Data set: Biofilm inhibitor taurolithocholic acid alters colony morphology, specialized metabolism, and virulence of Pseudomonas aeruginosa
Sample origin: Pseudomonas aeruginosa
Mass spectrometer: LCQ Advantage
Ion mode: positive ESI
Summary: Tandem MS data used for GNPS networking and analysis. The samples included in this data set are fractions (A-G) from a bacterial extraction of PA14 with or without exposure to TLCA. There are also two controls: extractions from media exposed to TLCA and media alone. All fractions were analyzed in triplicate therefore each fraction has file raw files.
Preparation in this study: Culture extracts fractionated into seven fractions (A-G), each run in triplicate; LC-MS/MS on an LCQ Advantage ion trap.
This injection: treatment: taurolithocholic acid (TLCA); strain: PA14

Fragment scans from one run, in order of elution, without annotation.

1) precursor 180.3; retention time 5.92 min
104.6 , 23 | 124.7 , 10 | 136.9 , 18 | 147.6 , 20 | 148.7 , 15 | 159.6 , 48 | 161.7 , 10 | 162.7 , 100 | 165.5 , 68 | 170.9 , 21

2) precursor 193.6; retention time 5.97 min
104.8 , 3 | 119.6 , 15 | 122.0 , 3 | 131.6 , 4 | 161.0 , 19 | 161.6 , 47 | 164.2 , 10 | 178.8 , 17 | 179.5 , 100 | 194.0 , 3

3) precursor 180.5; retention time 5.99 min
120.7 , 28 | 141.8 , 6 | 148.6 , 38 | 152.8 , 25 | 154.1 , 5 | 162.8 , 100 | 165.4 , 26 | 166.5 , 14 | 178.7 , 11 | 180.9 , 47

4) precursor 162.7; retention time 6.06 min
88.6 , 23 | 100.2 , 17 | 104.9 , 32 | 106.6 , 45 | 118.6 , 51 | 130.9 , 12 | 131.7 , 11 | 144.9 , 33 | 148.7 , 29 | 162.6 , 100

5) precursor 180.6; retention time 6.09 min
106.8 , 10 | 144.8 , 16 | 148.7 , 43 | 149.6 , 23 | 150.6 , 31 | 152.4 , 22 | 162.7 , 100 | 166.5 , 11 | 170.7 , 18 | 180.8 , 49

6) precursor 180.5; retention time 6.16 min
68.7 , 16 | 104.2 , 15 | 122.9 , 42 | 148.5 , 14 | 149.4 , 15 | 152.6 , 21 | 161.7 , 9 | 162.6 , 100 | 166.0 , 12 | 180.7 , 15

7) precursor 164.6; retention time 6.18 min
104.7 , 31 | 120.6 , 23 | 131.5 , 36 | 132.6 , 50 | 133.5 , 46 | 145.9 , 21 | 146.7 , 53 | 149.6 , 50 | 150.5 , 87 | 164.8 , 100

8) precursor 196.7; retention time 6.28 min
69.7 , 10 | 112.7 , 9 | 151.9 , 9 | 163.7 , 95 | 164.6 , 100 | 168.1 , 9 | 178.7 , 11 | 181.3 , 25 | 182.7 , 16 | 196.6 , 78

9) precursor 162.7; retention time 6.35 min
80.9 , 8 | 89.6 , 11 | 106.6 , 52 | 118.6 , 55 | 129.6 , 41 | 130.5 , 34 | 134.3 , 15 | 144.7 , 8 | 148.6 , 25 | 162.9 , 100

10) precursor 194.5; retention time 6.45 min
105.8 , 2 | 132.3 , 3 | 161.4 , 57 | 165.8 , 12 | 166.8 , 9 | 172.5 , 5 | 176.7 , 5 | 178.4 , 5 | 179.5 , 100 | 188.0 , 4

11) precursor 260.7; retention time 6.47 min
135.7 , 20 | 154.6 , 6 | 204.6 , 4 | 228.1 , 3 | 231.9 , 6 | 232.7 , 32 | 241.8 , 2 | 242.9 , 4 | 257.4 , 4 | 260.9 , 100

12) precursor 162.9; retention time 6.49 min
104.8 , 46 | 106.7 , 70 | 116.6 , 36 | 118.8 , 26 | 130.6 , 81 | 133.6 , 25 | 134.7 , 27 | 144.7 , 34 | 148.5 , 60 | 162.8 , 100

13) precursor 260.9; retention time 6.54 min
106.8 , 2 | 135.9 , 11 | 154.7 , 3 | 216.0 , 3 | 232.6 , 15 | 233.9 , 2 | 242.2 , 2 | 243.7 , 2 | 246.5 , 2 | 260.9 , 100

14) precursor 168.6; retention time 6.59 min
122.5 , 10 | 133.0 , 8 | 136.4 , 23 | 140.7 , 24 | 142.6 , 26 | 149.9 , 10 | 150.7 , 100 | 151.4 , 9 | 154.6 , 6 | 168.6 , 20

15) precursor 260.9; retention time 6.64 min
135.9 , 19 | 146.7 , 1 | 154.8 , 2 | 172.6 , 2 | 190.4 , 6 | 215.6 , 3 | 232.7 , 20 | 242.9 , 1 | 243.9 , 1 | 260.8 , 100

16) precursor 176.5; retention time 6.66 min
60.5 , 8 | 88.6 , 100 | 90.8 , 3 | 130.7 , 5 | 147.9 , 3 | 148.8 , 4 | 158.8 , 4 | 159.6 , 6 | 176.8 , 10

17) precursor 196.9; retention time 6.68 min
71.6 , 1 | 152.2 , 2 | 159.2 , 2 | 160.5 , 22 | 167.4 , 2 | 168.8 , 15 | 169.5 , 5 | 180.9 , 1 | 181.9 , 1 | 196.9 , 100

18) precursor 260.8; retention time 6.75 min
135.9 , 17 | 172.8 , 4 | 189.1 , 1 | 190.4 , 17 | 204.6 , 1 | 208.1 , 4 | 215.6 , 6 | 232.8 , 20 | 241.6 , 1 | 260.9 , 100

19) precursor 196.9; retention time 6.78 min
69.7 , 2 | 71.8 , 2 | 160.4 , 26 | 161.2 , 3 | 168.0 , 5 | 169.1 , 34 | 175.9 , 2 | 179.7 , 1 | 183.0 , 2 | 196.9 , 100

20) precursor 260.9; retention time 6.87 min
135.8 , 14 | 154.9 , 3 | 172.7 , 6 | 189.8 , 5 | 190.5 , 14 | 204.5 , 3 | 208.4 , 3 | 232.8 , 18 | 242.9 , 3 | 260.8 , 100

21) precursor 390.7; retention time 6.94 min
112.3 , 4 | 148.9 , 100 | 166.6 , 56 | 259.6 , 7 | 260.4 , 19 | 277.9 , 8 | 278.7 , 75 | 379.8 , 4

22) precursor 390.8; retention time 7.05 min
148.9 , 100 | 166.6 , 54 | 250.9 , 3 | 260.3 , 24 | 278.0 , 9 | 278.7 , 72 | 349.5 , 3

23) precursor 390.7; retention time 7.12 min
148.8 , 100 | 166.7 , 48 | 259.5 , 4 | 260.4 , 20 | 277.8 , 4 | 278.6 , 61 | 320.6 , 4

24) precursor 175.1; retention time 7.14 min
114.4 , 25 | 139.4 , 77 | 146.0 , 43 | 148.3 , 45 | 151.6 , 4 | 160.9 , 77 | 167.9 , 14 | 175.0 , 100

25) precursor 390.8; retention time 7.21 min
112.1 , 4 | 112.8 , 3 | 148.9 , 100 | 166.6 , 46 | 259.8 , 2 | 260.4 , 16 | 278.7 , 74 | 318.8 , 2 | 371.5 , 3

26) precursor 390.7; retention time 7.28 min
112.4 , 5 | 148.9 , 100 | 166.6 , 81 | 180.6 , 5 | 258.2 , 3 | 259.8 , 20 | 260.6 , 9 | 278.7 , 90 | 320.2 , 6

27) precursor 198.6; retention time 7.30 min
86.3 , 7 | 138.5 , 16 | 162.3 , 100 | 163.0 , 8 | 170.0 , 24 | 171.2 , 12 | 179.5 , 11 | 180.7 , 14 | 188.6 , 15 | 198.8 , 15

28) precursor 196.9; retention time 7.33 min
151.8 , 3 | 159.4 , 3 | 160.4 , 100 | 161.5 , 4 | 166.9 , 3 | 167.7 , 17 | 169.1 , 68 | 170.1 , 6 | 176.3 , 2 | 196.9 , 27

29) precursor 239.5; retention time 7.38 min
153.6 , 4 | 162.7 , 100 | 163.9 , 6 | 180.5 , 4 | 192.7 , 3 | 210.3 , 9 | 218.8 , 3 | 220.6 , 29 | 221.7 , 5 | 227.6 , 9

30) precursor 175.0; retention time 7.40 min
118.7 , 40 | 132.7 , 15 | 133.5 , 21 | 147.9 , 34 | 150.4 , 31 | 155.9 , 12 | 158.4 , 29 | 159.7 , 16 | 161.0 , 100 | 174.7 , 57

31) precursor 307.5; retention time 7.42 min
177.5 , 3 | 192.6 , 3 | 218.5 , 12 | 219.6 , 100 | 236.1 , 5 | 237.3 , 58 | 251.3 , 3 | 260.6 , 6 | 262.9 , 5 | 307.6 , 3

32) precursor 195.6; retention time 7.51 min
146.5 , 5 | 160.4 , 100 | 162.7 , 3 | 164.6 , 7 | 166.1 , 2 | 167.3 , 18 | 168.2 , 10 | 169.1 , 57 | 175.7 , 6 | 180.8 , 10

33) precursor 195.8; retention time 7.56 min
159.2 , 3 | 160.4 , 100 | 161.1 , 7 | 164.5 , 3 | 165.2 , 4 | 167.4 , 16 | 168.5 , 20 | 169.3 , 50 | 175.9 , 3 | 180.8 , 4

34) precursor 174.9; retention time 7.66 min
85.8 , 6 | 128.8 , 4 | 130.7 , 6 | 132.6 , 17 | 146.0 , 15 | 148.4 , 24 | 150.6 , 23 | 160.2 , 26 | 162.2 , 42 | 175.0 , 100

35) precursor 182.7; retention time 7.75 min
126.6 , 13 | 147.0 , 3 | 154.6 , 100 | 182.8 , 12

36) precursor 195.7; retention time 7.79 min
159.4 , 4 | 160.4 , 100 | 163.6 , 4 | 166.5 , 6 | 167.5 , 10 | 168.5 , 11 | 169.2 , 45 | 175.7 , 6 | 176.5 , 9 | 180.6 , 9

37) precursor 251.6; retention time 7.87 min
116.9 , 25 | 162.6 , 35 | 174.7 , 26 | 207.6 , 45 | 219.5 , 89 | 223.9 , 61 | 232.8 , 42 | 234.0 , 47 | 236.5 , 100 | 237.5 , 28

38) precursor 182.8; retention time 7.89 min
126.5 , 10 | 147.5 , 3 | 154.6 , 100 | 155.3 , 5 | 182.8 , 10

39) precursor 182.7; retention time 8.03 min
126.7 , 12 | 153.5 , 2 | 154.7 , 100 | 182.8 , 15

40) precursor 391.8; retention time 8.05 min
112.5 , 6 | 148.9 , 100 | 149.9 , 5 | 166.6 , 41 | 259.0 , 3 | 260.2 , 22 | 261.4 , 2 | 278.6 , 100 | 279.7 , 10

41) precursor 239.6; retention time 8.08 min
157.8 , 28 | 162.3 , 48 | 162.9 , 100 | 163.7 , 20 | 192.7 , 22 | 206.8 , 15 | 220.8 , 62 | 224.2 , 15 | 225.3 , 48 | 238.0 , 20

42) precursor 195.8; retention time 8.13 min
159.0 , 6 | 159.7 , 7 | 160.4 , 100 | 163.6 , 5 | 167.7 , 14 | 168.5 , 17 | 169.3 , 56 | 173.1 , 4 | 180.5 , 9 | 181.4 , 6

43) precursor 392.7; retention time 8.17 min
148.8 , 100 | 149.8 , 43 | 166.6 , 45 | 167.4 , 14 | 260.7 , 13 | 261.5 , 10 | 278.7 , 40 | 279.7 , 83 | 280.7 , 16 | 342.6 , 7

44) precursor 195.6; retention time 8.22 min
134.7 , 6 | 159.9 , 55 | 160.5 , 100 | 162.5 , 10 | 167.0 , 12 | 167.8 , 27 | 169.1 , 84 | 176.5 , 8 | 177.5 , 6 | 180.6 , 23

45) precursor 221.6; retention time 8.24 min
140.9 , 3 | 164.1 , 7 | 177.7 , 5 | 188.6 , 12 | 189.5 , 5 | 203.7 , 16 | 206.3 , 100 | 207.5 , 39 | 214.2 , 9 | 221.7 , 14

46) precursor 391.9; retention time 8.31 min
112.6 , 4 | 148.9 , 83 | 149.8 , 5 | 166.0 , 4 | 166.7 , 42 | 167.6 , 3 | 259.4 , 2 | 260.4 , 39 | 278.7 , 100 | 279.7 , 10

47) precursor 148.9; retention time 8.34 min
72.8 , 53 | 73.8 , 5 | 105.4 , 5 | 116.6 , 35 | 120.6 , 8 | 129.8 , 23 | 130.8 , 55 | 134.4 , 18 | 138.5 , 6 | 148.7 , 100

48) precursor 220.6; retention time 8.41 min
173.5 , 45 | 177.4 , 24 | 183.7 , 24 | 188.6 , 81 | 191.5 , 23 | 195.2 , 23 | 204.2 , 23 | 205.6 , 45 | 206.4 , 100 | 220.7 , 23

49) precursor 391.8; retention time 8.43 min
112.5 , 4 | 148.9 , 100 | 150.0 , 7 | 166.7 , 42 | 260.3 , 31 | 261.4 , 3 | 277.8 , 3 | 278.6 , 93 | 279.7 , 5 | 320.3 , 2

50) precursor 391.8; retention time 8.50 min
112.6 , 3 | 148.8 , 100 | 149.8 , 7 | 166.6 , 53 | 167.7 , 3 | 259.5 , 12 | 260.4 , 29 | 278.0 , 4 | 278.7 , 99 | 279.5 , 2

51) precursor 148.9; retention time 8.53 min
71.9 , 5 | 72.8 , 13 | 84.5 , 6 | 88.4 , 6 | 92.9 , 11 | 116.5 , 13 | 120.8 , 5 | 130.7 , 28 | 134.2 , 16 | 148.9 , 100

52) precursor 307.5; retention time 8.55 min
156.9 , 5 | 217.9 , 6 | 218.9 , 23 | 219.7 , 100 | 233.5 , 6 | 234.9 , 9 | 236.5 , 10 | 237.3 , 52 | 277.6 , 15 | 288.8 , 7

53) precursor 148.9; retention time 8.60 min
60.8 , 11 | 73.0 , 23 | 116.4 , 23 | 120.2 , 5 | 121.0 , 8 | 129.7 , 4 | 130.8 , 11 | 138.5 , 10 | 148.8 , 100

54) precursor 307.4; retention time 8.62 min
129.1 , 4 | 217.0 , 4 | 218.7 , 7 | 219.6 , 100 | 227.7 , 4 | 236.3 , 14 | 237.2 , 46 | 260.3 , 5 | 290.3 , 8 | 291.1 , 5

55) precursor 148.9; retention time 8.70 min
60.6 , 22 | 72.7 , 5 | 106.8 , 10 | 116.4 , 32 | 120.8 , 11 | 130.4 , 15 | 134.6 , 5 | 137.4 , 5 | 138.6 , 20 | 148.8 , 100

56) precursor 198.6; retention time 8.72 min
110.5 , 23 | 138.7 , 32 | 141.6 , 29 | 162.4 , 99 | 166.7 , 58 | 169.6 , 47 | 170.9 , 100 | 171.9 , 82 | 180.7 , 34 | 198.9 , 84

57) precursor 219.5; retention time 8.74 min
100.5 , 31 | 130.8 , 27 | 144.7 , 29 | 173.4 , 100 | 174.1 , 24 | 177.6 , 87 | 189.6 , 25 | 203.8 , 47 | 204.4 , 41 | 219.8 , 35

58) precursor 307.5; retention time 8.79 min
191.3 , 6 | 219.0 , 15 | 219.6 , 100 | 233.2 , 4 | 235.2 , 5 | 236.7 , 24 | 237.3 , 41 | 251.1 , 10 | 260.5 , 4 | 307.4 , 5

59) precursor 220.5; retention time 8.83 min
150.7 , 24 | 173.4 , 37 | 174.6 , 32 | 188.7 , 75 | 191.6 , 32 | 193.9 , 26 | 202.7 , 53 | 205.2 , 41 | 206.5 , 100 | 220.7 , 41

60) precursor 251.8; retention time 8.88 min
155.0 , 5 | 163.7 , 24 | 204.5 , 6 | 219.6 , 100 | 223.7 , 7 | 232.4 , 5 | 235.6 , 6 | 237.0 , 42 | 237.7 , 20 | 251.7 , 15

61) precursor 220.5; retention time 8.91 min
173.5 , 56 | 175.6 , 16 | 176.7 , 23 | 177.5 , 23 | 184.4 , 40 | 188.6 , 62 | 193.1 , 24 | 202.6 , 47 | 205.4 , 24 | 206.4 , 100

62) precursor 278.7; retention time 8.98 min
148.9 , 22 | 165.3 , 13 | 166.5 , 33 | 188.7 , 22 | 203.9 , 61 | 204.5 , 100 | 205.4 , 21 | 221.9 , 14 | 223.2 , 16 | 269.3 , 17

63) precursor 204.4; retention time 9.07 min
134.4 , 7 | 160.8 , 14 | 161.9 , 12 | 162.8 , 7 | 167.6 , 22 | 168.5 , 23 | 176.1 , 33 | 176.9 , 13 | 186.5 , 100 | 190.2 , 26

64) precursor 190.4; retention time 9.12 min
72.5 , 25 | 94.2 , 29 | 100.7 , 36 | 154.4 , 38 | 162.4 , 31 | 170.2 , 40 | 172.7 , 98 | 175.7 , 100 | 176.7 , 69 | 179.6 , 36

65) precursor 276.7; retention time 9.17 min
146.6 , 4 | 187.6 , 5 | 188.6 , 42 | 194.2 , 3 | 204.4 , 12 | 205.6 , 8 | 206.4 , 100 | 219.3 , 4 | 253.8 , 5 | 258.8 , 7

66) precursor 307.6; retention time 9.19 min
113.9 , 4 | 163.8 , 7 | 218.6 , 11 | 219.5 , 100 | 220.3 , 3 | 237.2 , 52 | 270.2 , 11 | 271.3 , 11 | 278.3 , 3 | 279.0 , 6

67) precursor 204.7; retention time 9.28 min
140.7 , 10 | 148.3 , 17 | 150.2 , 9 | 162.0 , 15 | 168.3 , 24 | 172.5 , 41 | 175.3 , 9 | 186.4 , 82 | 187.4 , 26 | 190.3 , 100

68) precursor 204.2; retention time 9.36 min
152.0 , 14 | 160.3 , 18 | 162.5 , 9 | 168.4 , 29 | 175.2 , 34 | 180.1 , 21 | 186.6 , 100

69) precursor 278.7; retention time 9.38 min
148.7 , 38 | 166.6 , 27 | 190.8 , 25 | 204.6 , 100 | 206.7 , 39 | 207.5 , 35 | 208.4 , 15 | 237.8 , 23 | 264.4 , 12 | 278.9 , 16

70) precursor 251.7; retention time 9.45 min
162.6 , 14 | 215.5 , 14 | 216.4 , 31 | 218.2 , 15 | 219.7 , 100 | 233.0 , 10 | 234.6 , 17 | 236.2 , 14 | 237.2 , 48 | 251.8 , 18

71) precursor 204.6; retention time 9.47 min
71.7 , 16 | 162.4 , 28 | 168.5 , 22 | 169.5 , 14 | 172.4 , 21 | 186.5 , 89 | 188.8 , 24 | 190.1 , 100 | 192.4 , 9 | 204.9 , 17

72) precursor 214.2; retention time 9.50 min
115.9 , 12 | 126.6 , 8 | 150.4 , 17 | 157.7 , 100 | 177.4 , 13 | 178.1 , 31 | 179.1 , 13 | 184.7 , 22 | 196.3 , 47 | 197.1 , 13

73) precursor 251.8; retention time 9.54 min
193.4 , 7 | 210.2 , 4 | 219.1 , 10 | 219.7 , 100 | 224.0 , 10 | 233.5 , 15 | 234.5 , 12 | 237.0 , 42 | 237.6 , 9 | 251.7 , 20

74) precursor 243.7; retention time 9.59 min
83.9 , 15 | 184.4 , 13 | 186.7 , 32 | 196.6 , 16 | 207.0 , 5 | 208.3 , 26 | 211.9 , 17 | 226.8 , 17 | 229.5 , 34 | 244.0 , 100

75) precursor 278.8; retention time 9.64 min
86.8 , 24 | 148.9 , 37 | 160.6 , 26 | 166.5 , 23 | 204.6 , 100 | 208.2 , 20 | 208.8 , 21 | 232.0 , 31 | 248.6 , 16 | 267.2 , 55

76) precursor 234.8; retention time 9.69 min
109.0 , 32 | 163.2 , 96 | 164.6 , 34 | 174.5 , 33 | 188.6 , 78 | 199.1 , 44 | 206.5 , 100 | 217.7 , 50 | 220.6 , 29 | 234.8 , 37

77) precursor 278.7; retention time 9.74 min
148.8 , 40 | 166.7 , 25 | 172.8 , 18 | 187.6 , 23 | 204.4 , 100 | 207.4 , 26 | 208.4 , 37 | 252.1 , 19 | 264.2 , 31 | 277.0 , 19

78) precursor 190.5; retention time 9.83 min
101.1 , 23 | 144.9 , 36 | 154.2 , 100 | 161.9 , 50 | 171.5 , 43 | 172.8 , 25 | 173.5 , 17 | 175.6 , 82 | 176.7 , 30 | 190.6 , 52

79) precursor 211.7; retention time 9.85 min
123.6 , 18 | 148.7 , 100 | 166.9 , 10 | 175.1 , 27 | 180.7 , 20 | 191.4 , 16 | 192.3 , 10 | 196.4 , 25 | 197.5 , 10 | 211.7 , 11

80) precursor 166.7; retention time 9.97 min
98.3 , 17 | 104.5 , 46 | 119.6 , 21 | 120.8 , 11 | 134.6 , 100 | 139.7 , 19 | 148.8 , 15 | 149.7 , 51 | 152.6 , 59 | 166.9 , 44

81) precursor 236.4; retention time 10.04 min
88.7 , 17 | 147.7 , 12 | 160.6 , 15 | 165.6 , 12 | 176.3 , 42 | 189.7 , 55 | 200.5 , 100 | 205.3 , 26 | 218.7 , 26 | 236.8 , 45

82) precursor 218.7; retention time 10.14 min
142.7 , 26 | 146.4 , 19 | 159.0 , 17 | 162.5 , 13 | 171.6 , 14 | 190.5 , 100 | 200.7 , 16 | 204.4 , 33 | 207.8 , 25 | 218.9 , 27

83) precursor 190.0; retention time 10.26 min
114.6 , 10 | 134.5 , 17 | 154.2 , 100 | 162.4 , 8 | 171.8 , 7 | 172.5 , 25 | 175.5 , 36 | 176.5 , 6 | 178.7 , 6 | 180.4 , 11

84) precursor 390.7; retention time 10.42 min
112.6 , 4 | 148.9 , 100 | 162.8 , 3 | 166.7 , 46 | 259.0 , 2 | 259.7 , 2 | 260.5 , 20 | 277.9 , 4 | 278.6 , 62

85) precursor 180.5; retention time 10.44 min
104.8 , 16 | 122.9 , 14 | 126.8 , 12 | 148.5 , 65 | 152.0 , 25 | 152.6 , 10 | 162.7 , 100 | 165.7 , 28 | 166.4 , 21 | 180.7 , 43

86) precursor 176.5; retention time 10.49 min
59.6 , 4 | 60.8 , 4 | 88.0 , 21 | 88.7 , 100 | 130.8 , 4 | 144.6 , 4 | 148.9 , 11 | 158.8 , 6 | 176.9 , 16

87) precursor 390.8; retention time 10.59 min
112.7 , 3 | 148.9 , 100 | 166.6 , 45 | 258.2 , 2 | 259.7 , 7 | 260.4 , 12 | 277.8 , 2 | 278.7 , 85 | 301.8 , 2 | 343.7 , 2

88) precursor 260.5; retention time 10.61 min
146.7 , 10 | 172.6 , 15 | 189.1 , 17 | 190.3 , 100 | 196.7 , 16 | 204.4 , 10 | 208.4 , 15 | 228.6 , 16 | 242.0 , 13 | 243.9 , 11

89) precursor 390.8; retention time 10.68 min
112.6 , 3 | 148.9 , 100 | 166.7 , 55 | 180.6 , 2 | 258.2 , 2 | 259.2 , 3 | 260.3 , 20 | 277.8 , 6 | 278.6 , 80

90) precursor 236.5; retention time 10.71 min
145.0 , 64 | 147.9 , 60 | 164.3 , 50 | 165.4 , 45 | 190.8 , 30 | 193.5 , 29 | 200.5 , 98 | 208.5 , 40 | 217.7 , 100 | 220.1 , 22

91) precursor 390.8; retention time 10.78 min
112.4 , 4 | 148.9 , 100 | 166.6 , 50 | 258.5 , 2 | 259.8 , 3 | 260.4 , 17 | 278.7 , 72 | 354.1 , 2

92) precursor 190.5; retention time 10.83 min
87.7 , 10 | 114.7 , 15 | 134.7 , 16 | 148.7 , 16 | 154.1 , 52 | 161.6 , 8 | 174.5 , 29 | 176.4 , 100 | 180.7 , 18 | 190.9 , 38

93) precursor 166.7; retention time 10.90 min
119.8 , 81 | 120.7 , 40 | 133.6 , 26 | 134.5 , 92 | 148.7 , 100 | 151.5 , 15 | 152.5 , 26 | 154.2 , 31 | 158.4 , 29 | 166.7 , 82

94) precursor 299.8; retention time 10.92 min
211.7 , 39 | 236.7 , 28 | 245.8 , 41 | 246.6 , 45 | 263.1 , 61 | 264.5 , 30 | 268.5 , 54 | 272.0 , 23 | 280.5 , 33 | 282.5 , 100

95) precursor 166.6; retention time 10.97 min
104.7 , 8 | 119.9 , 12 | 120.8 , 8 | 134.6 , 50 | 138.7 , 20 | 149.1 , 10 | 150.6 , 7 | 151.5 , 8 | 152.4 , 100 | 166.7 , 36

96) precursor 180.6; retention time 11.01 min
114.2 , 7 | 122.8 , 29 | 133.5 , 12 | 134.7 , 14 | 145.0 , 25 | 161.8 , 7 | 162.7 , 100 | 166.5 , 51 | 169.5 , 11 | 180.4 , 32

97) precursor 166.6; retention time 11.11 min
83.6 , 22 | 119.8 , 84 | 133.7 , 28 | 134.7 , 100 | 140.1 , 14 | 147.7 , 16 | 148.7 , 77 | 150.0 , 75 | 151.9 , 44 | 152.5 , 45

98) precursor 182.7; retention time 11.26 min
126.6 , 12 | 154.6 , 100 | 164.6 , 2 | 182.7 , 10

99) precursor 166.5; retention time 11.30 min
80.9 , 27 | 103.8 , 30 | 104.8 , 100 | 106.7 , 21 | 110.9 , 31 | 119.9 , 54 | 133.5 , 40 | 134.5 , 39 | 148.5 , 59 | 152.6 , 57

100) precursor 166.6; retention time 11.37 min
104.9 , 37 | 106.6 , 32 | 119.8 , 82 | 120.8 , 26 | 133.5 , 26 | 134.6 , 59 | 148.6 , 49 | 150.9 , 23 | 152.5 , 57 | 166.9 , 100

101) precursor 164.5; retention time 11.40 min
105.0 , 16 | 117.9 , 12 | 120.7 , 24 | 131.6 , 22 | 132.6 , 38 | 133.7 , 21 | 146.9 , 21 | 149.6 , 61 | 150.4 , 100 | 164.8 , 21

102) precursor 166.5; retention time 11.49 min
74.6 , 24 | 104.9 , 43 | 119.8 , 96 | 122.6 , 31 | 132.6 , 16 | 134.7 , 31 | 148.7 , 100 | 149.4 , 31 | 152.2 , 21 | 166.6 , 23

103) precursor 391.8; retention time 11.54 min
112.4 , 6 | 148.9 , 96 | 149.8 , 3 | 166.6 , 40 | 257.4 , 2 | 259.8 , 12 | 260.5 , 31 | 278.6 , 100

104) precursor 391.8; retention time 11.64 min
112.6 , 5 | 148.9 , 100 | 166.0 , 4 | 166.7 , 39 | 258.8 , 4 | 260.3 , 30 | 278.6 , 100 | 279.5 , 2

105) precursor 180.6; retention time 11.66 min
80.7 , 14 | 92.7 , 13 | 120.6 , 17 | 122.7 , 23 | 134.7 , 23 | 148.0 , 14 | 149.2 , 15 | 162.7 , 73 | 163.8 , 15 | 180.8 , 100

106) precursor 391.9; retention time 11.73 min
112.6 , 2 | 148.9 , 90 | 150.0 , 6 | 166.6 , 44 | 259.4 , 3 | 260.3 , 38 | 261.4 , 3 | 277.7 , 3 | 278.7 , 100 | 279.8 , 6

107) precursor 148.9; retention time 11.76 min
72.8 , 3 | 101.8 , 10 | 115.8 , 5 | 116.5 , 100 | 120.0 , 7 | 129.9 , 6 | 130.7 , 7 | 133.8 , 7 | 134.5 , 35 | 148.7 , 31

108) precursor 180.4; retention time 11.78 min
82.9 , 29 | 93.8 , 16 | 94.6 , 22 | 106.8 , 12 | 122.8 , 50 | 134.7 , 11 | 159.7 , 20 | 161.8 , 20 | 162.8 , 100 | 166.8 , 34

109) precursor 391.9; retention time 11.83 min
112.5 , 6 | 148.9 , 100 | 149.9 , 4 | 166.6 , 48 | 167.5 , 3 | 258.0 , 3 | 259.2 , 4 | 260.4 , 32 | 278.6 , 99 | 279.6 , 2

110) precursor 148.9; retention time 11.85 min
59.0 , 4 | 72.8 , 6 | 102.7 , 7 | 116.5 , 79 | 120.5 , 10 | 130.8 , 15 | 131.6 , 3 | 134.4 , 33 | 148.9 , 100

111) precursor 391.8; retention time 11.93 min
112.5 , 5 | 148.9 , 81 | 166.0 , 2 | 166.7 , 40 | 259.2 , 4 | 260.4 , 31 | 277.4 , 2 | 278.6 , 100 | 279.8 , 2

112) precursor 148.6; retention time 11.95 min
72.5 , 7 | 84.6 , 11 | 102.7 , 12 | 106.8 , 5 | 116.5 , 100 | 120.6 , 7 | 130.2 , 3 | 130.9 , 3 | 134.4 , 46 | 148.8 , 59

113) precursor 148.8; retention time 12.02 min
102.4 , 2 | 116.6 , 100 | 129.4 , 6 | 130.5 , 15 | 134.4 , 71 | 148.7 , 45

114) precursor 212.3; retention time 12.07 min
102.9 , 8 | 136.5 , 18 | 139.1 , 9 | 140.5 , 6 | 168.0 , 50 | 175.9 , 17 | 180.7 , 32 | 194.8 , 100 | 200.7 , 8 | 204.6 , 20

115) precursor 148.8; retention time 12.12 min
42.9 , 6 | 115.4 , 4 | 116.5 , 100 | 129.6 , 5 | 130.6 , 3 | 134.3 , 39 | 146.6 , 3 | 148.7 , 45

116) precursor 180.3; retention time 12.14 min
91.7 , 12 | 104.9 , 5 | 105.9 , 6 | 122.1 , 14 | 144.7 , 3 | 148.8 , 12 | 152.7 , 4 | 162.7 , 100 | 165.8 , 12 | 180.2 , 6

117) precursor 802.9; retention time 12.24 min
413.0 , 36 | 455.3 , 28 | 558.0 , 39 | 656.6 , 38 | 683.4 , 25 | 702.3 , 25 | 722.9 , 38 | 757.1 , 33 | 770.4 , 53 | 802.6 , 100

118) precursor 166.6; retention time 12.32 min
94.7 , 12 | 104.7 , 34 | 105.9 , 13 | 119.8 , 52 | 134.7 , 56 | 138.6 , 14 | 148.7 , 22 | 150.0 , 11 | 152.4 , 100 | 166.9 , 40
